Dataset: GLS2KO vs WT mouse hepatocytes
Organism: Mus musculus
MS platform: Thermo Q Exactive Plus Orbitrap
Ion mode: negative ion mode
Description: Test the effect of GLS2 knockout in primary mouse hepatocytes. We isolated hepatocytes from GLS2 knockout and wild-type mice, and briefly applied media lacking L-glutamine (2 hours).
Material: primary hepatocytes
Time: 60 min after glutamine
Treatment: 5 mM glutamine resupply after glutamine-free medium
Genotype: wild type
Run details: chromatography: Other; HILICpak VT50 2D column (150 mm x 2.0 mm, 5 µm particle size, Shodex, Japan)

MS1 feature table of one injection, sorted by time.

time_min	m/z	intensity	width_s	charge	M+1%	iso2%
49.29	345.9742	2.8e5	35	-	-	-
49.29	82.9542	8.2e4	7	-	-	-
49.29	105.9605	6.3e4	3	-	-	-
49.29	341.9978	5.1e4	11	-	-	-
49.30	327.9822	2.2e5	10	-	-	-
49.30	127.0516	1.7e5	9	-	-	-
49.30	98.9629	1.0e5	3	-	-	-
49.30	274.0335	1.0e5	13	1	6	25
49.30	328.9410	9.2e4	11	1	4	31
49.30	448.6501	8.9e4	13	-	-	-
49.30	98.9358	7.3e4	3	-	-	-
49.30	126.9254	6.7e4	6	-	-	-
49.30	98.9171	6.6e4	8	-	-	-
49.32	126.7587	3.4e5	4	-	-	-
49.32	69.0094	1.0e5	12	-	-	-
49.32	269.1312	1.0e5	6	1	13	-
49.32	98.9353	9.5e4	8	-	-	-
49.32	126.0309	7.5e4	114	-	-	-
49.32	329.9792	6.1e4	14	1	10	-
49.32	98.4729	6.0e4	5	-	-	-
49.32	126.8585	4.5e4	15	-	-	-
49.33	127.0510	3.2e5	5	-	-	-
49.36	98.9811	8.7e4	14	-	-	-
49.38	84.9512	6.3e4	6	-	-	-
49.38	98.9281	5.2e4	10	-	-	-
49.39	99.4291	9.5e4	3	-	-	-
49.40	271.5362	5.3e4	5	-	-	-
49.40	272.4521	5.1e4	3	-	-	-
49.42	98.9812	2.6e5	9	-	-	-
49.42	275.9958	1.0e5	9	-	-	-
49.42	100.9790	7.9e4	10	-	-	-
49.42	100.4556	6.3e4	7	-	-	-
49.42	100.9597	6.0e4	8	-	-	-
49.43	99.4287	2.3e5	5	-	-	-
49.43	98.4728	2.2e5	4	-	-	-
49.43	304.0202	1.9e5	6	-	-	-
49.43	243.9633	1.7e5	8	-	-	-
49.43	101.4403	8.5e4	5	-	-	-
49.45	98.7090	2.0e5	8	-	-	-
49.45	257.9790	1.7e5	7	-	-	-
